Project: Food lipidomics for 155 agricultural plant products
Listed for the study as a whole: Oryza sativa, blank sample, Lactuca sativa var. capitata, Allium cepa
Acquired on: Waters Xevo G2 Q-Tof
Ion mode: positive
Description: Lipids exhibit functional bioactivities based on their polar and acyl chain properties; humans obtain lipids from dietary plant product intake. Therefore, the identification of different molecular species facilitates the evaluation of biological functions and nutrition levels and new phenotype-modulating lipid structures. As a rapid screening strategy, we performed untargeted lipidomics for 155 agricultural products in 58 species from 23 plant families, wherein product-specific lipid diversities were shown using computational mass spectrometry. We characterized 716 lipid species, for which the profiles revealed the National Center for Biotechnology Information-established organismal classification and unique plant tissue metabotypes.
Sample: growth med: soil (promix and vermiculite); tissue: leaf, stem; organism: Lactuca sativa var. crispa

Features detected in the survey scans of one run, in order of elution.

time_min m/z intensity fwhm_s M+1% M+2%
9.57 128.108 3.2e2 4 - -
9.57 908.522 2.8e2 3 - -
9.58 713.494 6.2e2 3 - -
9.58 999.889 5.4e2 3 - -
9.58 932.858 4.1e2 3 - -
9.58 710.494 3.8e2 3 - -
9.58 155.117 3.2e2 3 - -
9.59 859.827 2.8e2 3 - -
9.60 998.909 1.0e3 3 - -
9.60 1006.894 9.2e2 2 - -
9.60 1023.911 8.9e2 2 - -
9.60 118.089 3.3e2 3 - -
9.60 1000.927 3.2e2 3 - -
9.60 969.880 6.0e2 3 - -
9.60 818.771 5.1e2 2 - -
9.60 1025.916 4.4e2 1 - -
9.60 716.525 4.0e2 5 - -
9.60 1048.922 3.6e2 2 - -
9.60 780.551 3.1e2 7 - -
9.61 696.664 1.4e3 5 - -
9.61 695.437 5.8e2 2 - -
9.61 962.806 4.9e2 3 - -
9.61 717.456 3.6e2 9 - -
9.61 697.472 3.3e2 4 - -
9.61 409.384 6.8e2 5 - -
9.61 971.870 4.1e2 2 - -
9.62 391.282 1.3e3 4 38 -
9.62 931.818 7.8e2 2 - -
9.62 697.683 5.1e2 3 - -
9.62 718.535 3.4e2 2 - -
9.62 758.570 8.0e2 6 - -
9.62 1006.912 6.4e2 2 - -
9.62 715.514 5.5e2 4 - -
9.62 688.499 5.1e2 2 - -
9.62 1008.902 4.7e2 2 - -
9.62 909.829 3.3e2 2 - -
9.63 997.893 7.7e2 4 - -
9.63 719.456 3.6e2 2 - -
9.63 985.867 3.0e2 2 - -
9.63 545.524 2.9e2 3 - -
